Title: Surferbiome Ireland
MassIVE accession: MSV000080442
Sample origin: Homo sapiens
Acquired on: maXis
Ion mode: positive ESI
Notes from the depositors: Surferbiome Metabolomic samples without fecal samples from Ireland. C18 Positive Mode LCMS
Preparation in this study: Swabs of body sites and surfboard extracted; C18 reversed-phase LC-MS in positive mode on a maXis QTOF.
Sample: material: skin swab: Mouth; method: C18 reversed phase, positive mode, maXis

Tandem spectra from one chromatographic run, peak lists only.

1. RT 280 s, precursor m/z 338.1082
(97.1030) 132 | (105.0332) 137 | (108.0782) 174 | (121.1065) 137 | (139.0845) 139 | (143.1483) 128 | (149.0612) 150 | (151.0921) 143 | (151.1459) 139 | (167.0703) 121 | (180.1348) 130 | (182.1547) 150 | (191.1568) 132 | (205.1284) 121 | (211.0814) 172 | (211.1092) 145 | (220.1527) 123 | (223.1506) 132 | (229.0809) 128 | (245.0706) 121 | (257.1467) 214 | (264.0910) 183 | (301.2156) 205 | (303.2315) 139 | (305.0654) 128 | (305.1730) 350 | (308.2819) 143 | (316.6833) 134 | (319.1573) 126 | (319.2070) 154 | (321.1619) 126 | (321.2081) 159 | (323.1487) 128 | (328.1583) 167 | (336.1318) 152 | (338.1088) 1000

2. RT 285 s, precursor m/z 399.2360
(97.0285) 452 | (99.0400) 504 | (107.0474) 481 | (107.0906) 548 | (121.0671) 496 | (125.0961) 541 | (130.1576) 496 | (145.1099) 585 | (149.0716) 570 | (153.0936) 489 | (175.0803) 504 | (189.0929) 556 | (193.1227) 489 | (196.0634) 504 | (201.0943) 533 | (208.1057) 563 | (209.1186) 1000 | (209.1565) 474 | (219.1039) 459 | (221.1448) 467 | (227.1271) 459 | (235.1681) 459 | (239.1322) 771 | (242.1109) 563 | (243.1791) 496 | (249.1452) 733 | (256.1467) 452 | (300.0518) 481 | (317.2141) 459 | (331.2153) 563 | (334.2029) 452 | (347.1761) 474 | (365.2579) 533 | (379.3102) 489 | (383.2355) 682 | (397.1503) 526

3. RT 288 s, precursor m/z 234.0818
(86.0094) 103 | (97.0950) 110 | (105.0350) 127 | (111.0764) 115 | (124.9870) 123 | (130.0667) 162 | (138.1504) 152 | (151.1407) 157 | (156.1150) 149 | (163.1417) 110 | (171.1179) 140 | (193.0659) 125 | (198.1646) 149 | (210.1463) 186 | (211.0868) 191 | (211.1099) 174 | (213.8800) 81 | (217.0869) 140 | (220.1494) 149 | (225.0398) 118 | (230.1799) 159 | (231.9173) 123 | (234.0833) 1000

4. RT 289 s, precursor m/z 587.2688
(95.0484) 477 | (109.0660) 556 | (125.0603) 699 | (125.0948) 490 | (147.0775) 536 | (149.0973) 712 | (153.0898) 745 | (157.0963) 510 | (167.1060) 621 | (185.1290) 712 | (199.1032) 804 | (205.0871) 693 | (227.1330) 909 | (251.1571) 490 | (261.1171) 477 | (270.1332) 497 | (276.0790) 529 | (287.1616) 542 | (293.2146) 797 | (307.1447) 484 | (321.1664) 797 | (337.1076) 961 | (338.1085) 824 | (344.0050) 503 | (347.1775) 536 | (387.2398) 712 | (421.3098) 471 | (433.2418) 601 | (467.2277) 484 | (527.2516) 915 | (535.3196) 758 | (573.2722) 673 | (584.2733) 529 | (585.2850) 974 | (585.3359) 641 | (587.2723) 1000

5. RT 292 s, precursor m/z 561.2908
(95.0493) 235 | (99.0461) 283 | (104.1084) 273 | (125.0962) 328 | (157.0870) 194 | (167.1065) 245 | (171.1026) 214 | (199.0997) 214 | (213.1103) 459 | (217.1064) 235 | (227.1293) 1000 | (228.1317) 239 | (245.1364) 465 | (251.1293) 207 | (269.1325) 336 | (270.1469) 175 | (311.2244) 182 | (317.1756) 233 | (337.1105) 175 | (359.2008) 300 | (369.2271) 175 | (373.2269) 243 | (387.2379) 283 | (391.3087) 175 | (397.2237) 214 | (401.2228) 197 | (415.2311) 279 | (461.2455) 211 | (509.3093) 247 | (511.2920) 237 | (524.3688) 194 | (529.3013) 497 | (543.2750) 317 | (545.3619) 192 | (547.2733) 260 | (559.2929) 302

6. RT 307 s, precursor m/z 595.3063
(93.0655) 118 | (117.0928) 173 | (119.0870) 107 | (147.0839) 110 | (171.0968) 127 | (175.1290) 176 | (179.1042) 170 | (184.0710) 106 | (188.1077) 116 | (189.1201) 113 | (212.1713) 109 | (227.1278) 157 | (230.1168) 125 | (265.0907) 104 | (265.1675) 100 | (266.1419) 104 | (279.2311) 151 | (323.2727) 103 | (353.2184) 158 | (369.2059) 100 | (377.2029) 143 | (405.2235) 110 | (407.1932) 100 | (411.2117) 118 | (481.7108) 116 | (539.3164) 113 | (541.3326) 103 | (553.8622) 100 | (561.3611) 118 | (563.2864) 113 | (583.2225) 113 | (588.3318) 102 | (592.3512) 102 | (593.3251) 304 | (593.3391) 204 | (595.3078) 1000

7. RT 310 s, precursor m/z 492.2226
(105.0315) 120 | (108.0905) 28 | (109.8981) 30 | (117.0905) 461 | (118.0965) 52 | (141.0913) 52 | (143.1054) 35 | (149.0245) 32 | (149.0597) 1000 | (150.0618) 163 | (163.0765) 36 | (175.1118) 37 | (193.0488) 39 | (193.0850) 264 | (194.0890) 104 | (195.0932) 31 | (207.0631) 57 | (211.0971) 68 | (221.1197) 34 | (237.0771) 42 | (253.1617) 29 | (257.0732) 31 | (265.1067) 68 | (283.1926) 35 | (297.0772) 32 | (341.1002) 396 | (342.1060) 61 | (377.2329) 39 | (392.1933) 29 | (399.1364) 90 | (455.3101) 28 | (475.1956) 94 | (476.1943) 58 | (476.2730) 28 | (489.2441) 31 | (490.2859) 44

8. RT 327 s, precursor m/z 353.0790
(85.1031) 221 | (103.0779) 438 | (109.0995) 217 | (113.0590) 281 | (114.1246) 245 | (125.1006) 189 | (139.1080) 229 | (141.0891) 213 | (141.1292) 253 | (154.1594) 197 | (159.1170) 225 | (161.1299) 269 | (171.0767) 193 | (171.1053) 233 | (172.1104) 221 | (187.1464) 205 | (189.0876) 257 | (189.1696) 201 | (193.1243) 233 | (195.0990) 201 | (226.0823) 221 | (251.1639) 193 | (259.1846) 237 | (259.2070) 221 | (279.2375) 325 | (293.2084) 257 | (296.2524) 201 | (297.1872) 197 | (311.2559) 277 | (321.1956) 221 | (334.1996) 193 | (335.2215) 201 | (337.2116) 229 | (351.2514) 261 | (351.2961) 466 | (353.0769) 1000

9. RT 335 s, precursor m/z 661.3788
(121.0694) 68 | (127.0385) 97 | (135.0793) 94 | (175.1068) 65 | (185.1038) 65 | (196.1082) 69 | (201.0765) 67 | (253.1684) 66 | (287.2349) 82 | (289.0908) 73 | (305.2448) 65 | (337.1033) 171 | (337.2734) 203 | (338.1116) 84 | (338.2823) 126 | (345.1807) 122 | (347.1801) 77 | (349.1608) 91 | (349.2019) 116 | (351.2775) 67 | (385.2375) 74 | (415.2199) 80 | (433.2346) 69 | (451.2878) 88 | (481.3221) 80 | (482.3215) 119 | (483.3055) 97 | (499.3257) 73 | (515.2638) 82 | (625.3882) 88 | (626.3592) 81 | (642.3769) 70 | (659.3755) 117 | (659.3846) 137 | (659.4044) 86 | (661.3769) 1000

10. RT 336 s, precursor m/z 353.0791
(81.0699) 381 | (83.0833) 326 | (95.0997) 316 | (99.0459) 363 | (109.1016) 642 | (114.1330) 307 | (125.0933) 302 | (126.1298) 288 | (133.1041) 516 | (145.0996) 298 | (147.1186) 335 | (149.1322) 307 | (162.1405) 307 | (163.0733) 307 | (163.1484) 465 | (173.1314) 339 | (178.1313) 316 | (185.1311) 358 | (187.0755) 391 | (203.1816) 302 | (207.1174) 312 | (233.0764) 381 | (233.2271) 321 | (234.2665) 367 | (243.2076) 354 | (245.2279) 284 | (251.1573) 279 | (261.2209) 884 | (274.2130) 288 | (277.2199) 326 | (279.2292) 288 | (293.2026) 321 | (335.2575) 521 | (337.2356) 1000 | (351.2146) 437 | (353.0744) 586

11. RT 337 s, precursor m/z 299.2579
(79.0529) 296 | (95.0849) 349 | (125.0948) 452 | (133.1018) 296 | (134.1082) 301 | (137.1221) 323 | (147.1186) 317 | (153.0875) 323 | (155.1109) 360 | (163.1140) 349 | (169.1224) 409 | (170.0951) 317 | (179.1728) 301 | (197.0136) 317 | (215.1234) 306 | (221.2245) 323 | (230.0777) 306 | (233.0815) 339 | (245.2279) 479 | (246.2263) 306 | (248.1484) 403 | (249.1796) 360 | (254.2857) 339 | (255.2005) 317 | (255.9240) 312 | (263.2045) 323 | (264.2329) 301 | (272.1071) 323 | (281.2124) 527 | (281.2432) 769 | (282.1866) 344 | (282.2501) 317 | (282.2777) 807 | (283.1786) 339 | (283.1969) 312 | (299.2557) 1000

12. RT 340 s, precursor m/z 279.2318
(83.0852) 610 | (91.0611) 290 | (93.0695) 268 | (94.0733) 294 | (95.0824) 263 | (97.1024) 649 | (101.0603) 272 | (109.0165) 285 | (109.0998) 597 | (119.0888) 404 | (121.1026) 276 | (123.1143) 351 | (127.1122) 408 | (133.0974) 496 | (137.1308) 421 | (141.0950) 316 | (149.1341) 276 | (151.1113) 324 | (153.1295) 570 | (155.1434) 504 | (164.1186) 303 | (165.1296) 478 | (169.1504) 312 | (175.1660) 290 | (181.1592) 373 | (183.0762) 268 | (183.1381) 452 | (192.1340) 281 | (193.1631) 421 | (197.1577) 268 | (212.1370) 298 | (221.2249) 312 | (245.2321) 290 | (261.2166) 324 | (263.2378) 895 | (279.2285) 1000

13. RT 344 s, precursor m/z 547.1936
(99.0975) 30 | (155.1037) 29 | (163.1117) 60 | (177.1169) 33 | (187.1111) 28 | (201.1058) 32 | (202.0908) 31 | (209.1280) 31 | (215.0392) 35 | (232.1299) 36 | (233.0772) 202 | (237.0897) 28 | (243.1653) 31 | (247.1478) 28 | (253.1558) 29 | (261.1052) 41 | (279.2197) 30 | (280.2380) 36 | (307.1579) 30 | (309.2148) 28 | (336.9526) 30 | (337.1055) 1000 | (337.2314) 71 | (338.1079) 216 | (339.1129) 65 | (359.9214) 30 | (363.2477) 33 | (369.7359) 40 | (397.3124) 30 | (450.1745) 33 | (460.8144) 29 | (545.1726) 29 | (545.2724) 33 | (545.3074) 64 | (545.3613) 80 | (545.4301) 30

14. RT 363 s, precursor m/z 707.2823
(99.0440) 57 | (99.0737) 49 | (110.9342) 50 | (169.1218) 53 | (175.1092) 62 | (184.0734) 53 | (205.1227) 52 | (215.1731) 60 | (217.2689) 57 | (225.1535) 55 | (251.1354) 52 | (251.8415) 51 | (255.1615) 58 | (280.1902) 66 | (281.1849) 95 | (334.1449) 56 | (337.1016) 109 | (344.1567) 49 | (347.1930) 50 | (365.1356) 1000 | (365.1918) 78 | (366.1428) 215 | (381.1825) 55 | (391.2439) 49 | (393.2604) 83 | (394.2653) 52 | (422.2086) 52 | (429.2919) 49 | (441.7199) 54 | (449.3183) 49 | (518.3188) 88 | (625.3578) 50 | (651.3813) 74 | (659.4179) 52 | (705.3906) 68 | (705.4440) 53

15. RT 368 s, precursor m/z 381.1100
(106.0216) 106 | (107.0495) 124 | (111.0432) 124 | (125.0940) 116 | (129.0556) 98 | (138.8221) 68 | (152.1079) 92 | (163.1029) 132 | (179.1730) 90 | (196.9944) 74 | (213.1283) 72 | (224.1734) 82 | (225.0881) 118 | (275.2012) 94 | (277.2169) 86 | (278.2439) 128 | (285.0392) 78 | (289.1753) 110 | (291.1968) 96 | (296.1361) 128 | (311.2313) 110 | (321.2348) 80 | (327.2516) 90 | (331.0926) 64 | (337.2700) 64 | (339.2149) 80 | (339.3211) 72 | (344.2676) 128 | (346.2769) 82 | (347.2653) 74 | (361.2613) 78 | (362.2647) 126 | (365.2639) 102 | (379.2021) 78 | (379.2498) 96 | (381.1099) 1000

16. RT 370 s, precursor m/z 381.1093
(95.0840) 130 | (100.0433) 118 | (115.0776) 156 | (122.0596) 104 | (125.0580) 130 | (131.0865) 106 | (159.0870) 152 | (162.0694) 94 | (172.1099) 110 | (173.1494) 130 | (185.0903) 118 | (203.1030) 94 | (214.1300) 112 | (228.9239) 80 | (231.1308) 86 | (231.2033) 94 | (233.1387) 116 | (277.2194) 78 | (279.1955) 78 | (291.1993) 94 | (306.2810) 132 | (308.2637) 82 | (313.2289) 80 | (314.7294) 148 | (322.6783) 78 | (334.2785) 108 | (337.2763) 90 | (345.2409) 80 | (347.2568) 106 | (358.2138) 80 | (363.2918) 82 | (367.2696) 92 | (371.2536) 114 | (375.3477) 86 | (379.3520) 94 | (381.1099) 1000

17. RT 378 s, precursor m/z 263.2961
(81.0881) 218 | (91.0738) 106 | (93.0904) 106 | (95.1071) 114 | (96.1124) 93 | (97.1266) 99 | (107.1098) 112 | (109.1274) 256 | (113.8614) 131 | (116.0761) 131 | (121.1300) 172 | (123.1416) 93 | (133.1290) 318 | (135.1504) 129 | (141.1607) 123 | (147.1503) 189 | (149.1673) 195 | (151.1478) 161 | (151.1820) 210 | (155.1760) 108 | (159.1580) 112 | (163.1823) 97 | (164.1882) 138 | (165.2020) 178 | (173.0132) 104 | (179.2168) 114 | (181.2038) 216 | (189.0504) 104 | (203.2339) 112 | (219.2618) 133 | (220.0780) 119 | (245.2810) 481 | (246.2818) 97 | (248.1883) 110 | (261.1728) 110 | (263.2953) 1000

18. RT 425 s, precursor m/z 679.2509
(89.0839) 20 | (133.0880) 20 | (139.1384) 23 | (165.0876) 34 | (184.0732) 62 | (195.0030) 28 | (213.1136) 35 | (225.1327) 24 | (337.1053) 394 | (338.1097) 179 | (354.2566) 20 | (365.1365) 1000 | (365.1953) 37 | (366.1415) 188 | (367.1422) 27 | (379.2058) 20 | (397.2289) 20 | (465.3482) 21 | (645.4249) 23 | (677.3621) 36 | (677.4794) 353

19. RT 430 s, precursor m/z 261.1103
(109.1057) 64 | (121.0672) 62 | (124.0800) 97 | (137.0548) 78 | (170.1939) 81 | (173.8045) 26 | (174.0116) 30 | (179.1438) 78 | (202.1049) 57 | (215.1791) 49 | (225.1537) 74 | (232.0632) 8 | (240.9310) 64 | (245.1455) 60 | (251.1419) 90 | (252.0121) 51 | (261.1102) 1000

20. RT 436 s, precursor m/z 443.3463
(97.0657) 57 | (97.0990) 52 | (101.0961) 53 | (108.0885) 68 | (109.0994) 81 | (111.0787) 55 | (117.0975) 56 | (125.1005) 56 | (141.0535) 65 | (171.1311) 62 | (175.1460) 68 | (177.1325) 57 | (189.1175) 52 | (199.1427) 86 | (211.1549) 58 | (215.1447) 52 | (217.1604) 60 | (219.1333) 56 | (223.0555) 57 | (241.1931) 51 | (243.0427) 54 | (247.2349) 51 | (283.2529) 58 | (285.1863) 56 | (298.2467) 52 | (311.1843) 59 | (313.2472) 61 | (345.2823) 53 | (389.1696) 74 | (406.6776) 61 | (409.3434) 78 | (425.3451) 89 | (427.3564) 98 | (428.3203) 61 | (433.2878) 54 | (443.3406) 1000

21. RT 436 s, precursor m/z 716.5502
(83.0471) 96 | (97.0990) 111 | (133.0852) 310 | (163.0709) 96 | (163.1470) 124 | (167.1037) 109 | (177.0902) 169 | (177.1087) 172 | (184.0698) 99 | (226.1478) 116 | (230.1109) 106 | (231.1826) 95 | (233.2181) 98 | (279.2193) 109 | (283.1826) 106 | (286.2550) 95 | (311.1978) 95 | (337.1283) 109 | (355.2223) 124 | (361.7333) 108 | (405.3239) 106 | (409.3419) 133 | (463.3305) 96 | (479.2549) 184 | (493.8322) 123 | (503.3030) 106 | (504.2943) 101 | (540.4160) 108 | (616.4211) 114 | (687.2700) 101 | (695.7485) 111 | (699.4079) 99 | (700.5244) 121 | (713.4814) 96 | (714.4340) 179 | (716.5477) 1000

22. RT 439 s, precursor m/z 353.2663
(97.0658) 109 | (135.0815) 92 | (139.1126) 104 | (147.0825) 209 | (151.1459) 142 | (153.0212) 104 | (154.1075) 100 | (163.0722) 117 | (175.1495) 109 | (177.0480) 121 | (179.1410) 113 | (181.0858) 140 | (184.0753) 129 | (211.1045) 115 | (247.0882) 121 | (251.1259) 131 | (264.2726) 102 | (265.2649) 96 | (284.2140) 104 | (287.0259) 100 | (292.3069) 131 | (296.2972) 109 | (306.9431) 134 | (311.1715) 100 | (313.3036) 121 | (314.2966) 146 | (316.2802) 100 | (319.2177) 92 | (321.2382) 106 | (333.2480) 100 | (335.2983) 98 | (336.2958) 127 | (349.1903) 104 | (351.1059) 96 | (351.2202) 190 | (353.2675) 1000

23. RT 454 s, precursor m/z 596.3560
(115.0732) 149 | (117.0919) 366 | (167.1165) 122 | (175.1316) 174 | (180.9891) 465 | (188.9967) 186 | (191.0108) 142 | (204.0763) 108 | (213.1629) 122 | (216.9939) 224 | (219.0059) 149 | (233.1729) 117 | (234.9991) 163 | (236.0092) 108 | (237.0495) 143 | (239.1537) 114 | (244.9839) 174 | (262.9955) 1000 | (263.0274) 116 | (319.0222) 120 | (319.0602) 212 | (320.0559) 174 | (337.1071) 119 | (393.1253) 117 | (425.3408) 136 | (449.1906) 189 | (483.3704) 139 | (505.2531) 338 | (506.2468) 130 | (577.4622) 131 | (579.3309) 825 | (579.3926) 154 | (580.3323) 239 | (580.4019) 117 | (581.3638) 130 | (593.4020) 143

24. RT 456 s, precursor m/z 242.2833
(85.1011) 376 | (101.0580) 399 | (111.1226) 135 | (131.0821) 230 | (158.1109) 230 | (163.0378) 281 | (176.9816) 225 | (181.0749) 197 | (183.0973) 236 | (186.2362) 34 | (201.0434) 34 | (201.1082) 303 | (209.1477) 298 | (242.2822) 1000

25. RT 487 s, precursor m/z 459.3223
(95.0881) 32 | (111.0808) 32 | (111.1172) 43 | (113.0970) 30 | (139.1102) 29 | (153.0876) 34 | (155.0689) 37 | (159.1100) 27 | (163.1496) 31 | (165.0901) 28 | (168.1125) 28 | (173.1275) 31 | (175.1355) 28 | (177.0956) 29 | (215.1148) 31 | (231.1071) 32 | (247.8699) 27 | (253.2662) 29 | (256.9619) 37 | (335.2998) 33 | (336.3578) 36 | (369.3687) 29 | (371.2815) 30 | (397.3451) 48 | (407.3195) 28 | (415.3705) 32 | (423.6803) 31 | (424.7529) 29 | (425.3404) 39 | (431.2794) 35 | (432.2831) 28 | (437.3026) 34 | (441.3482) 35 | (457.3151) 41 | (457.3308) 61 | (459.3232) 1000

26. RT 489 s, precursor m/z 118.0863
(117.0008) 209 | (118.0625) 248 | (118.0861) 1000 | (118.1259) 235

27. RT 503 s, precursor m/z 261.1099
(87.8909) 9 | (109.0973) 29 | (121.8754) 76 | (123.8917) 89 | (133.0605) 61 | (161.0969) 67 | (165.1207) 70 | (165.1411) 86 | (167.1113) 97 | (173.1026) 64 | (184.1056) 103 | (209.1622) 50 | (223.1950) 67 | (232.1386) 54 | (244.1751) 64 | (252.7949) 110 | (257.8770) 59 | (261.1098) 1000

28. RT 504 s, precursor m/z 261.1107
(120.0763) 117 | (135.1602) 11 | (148.1140) 80 | (178.1237) 119 | (184.1010) 108 | (189.1343) 122 | (219.1308) 80 | (237.8924) 78 | (245.1800) 78 | (261.1101) 1000

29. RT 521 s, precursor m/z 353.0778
(126.1253) 317 | (133.0834) 304 | (149.0586) 335 | (149.0950) 280 | (153.0973) 360 | (157.0803) 342 | (179.1834) 404 | (189.1119) 37 | (191.9711) 217 | (195.1348) 273 | (216.9143) 149 | (219.0273) 329 | (224.2356) 329 | (242.8040) 323 | (255.1772) 385 | (257.8227) 106 | (259.8535) 37 | (294.1686) 224 | (304.8048) 75 | (312.1257) 397 | (327.3015) 261 | (331.3163) 329 | (334.3045) 267 | (335.2428) 397 | (347.7947) 224 | (350.8635) 137 | (351.1664) 516 | (351.2126) 1000 | (351.2508) 342 | (353.0824) 360

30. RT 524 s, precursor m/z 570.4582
(84.9713) 178 | (85.1033) 140 | (89.0619) 154 | (113.1378) 154 | (117.0892) 135 | (133.0880) 284 | (203.1295) 188 | (209.0967) 152 | (237.1512) 140 | (242.1888) 147 | (244.1727) 154 | (253.1751) 154 | (262.1859) 169 | (273.2009) 166 | (283.1700) 173 | (283.2670) 164 | (285.8423) 202 | (291.1566) 171 | (313.2058) 142 | (313.2937) 164 | (315.1542) 258 | (326.2209) 169 | (337.1014) 229 | (353.2180) 190 | (365.1357) 152 | (368.2930) 171 | (371.2318) 145 | (443.3601) 171 | (466.4261) 149 | (485.2747) 140 | (501.3671) 157 | (518.3464) 137 | (537.4963) 145 | (553.4323) 438 | (568.3853) 198 | (570.4545) 1000
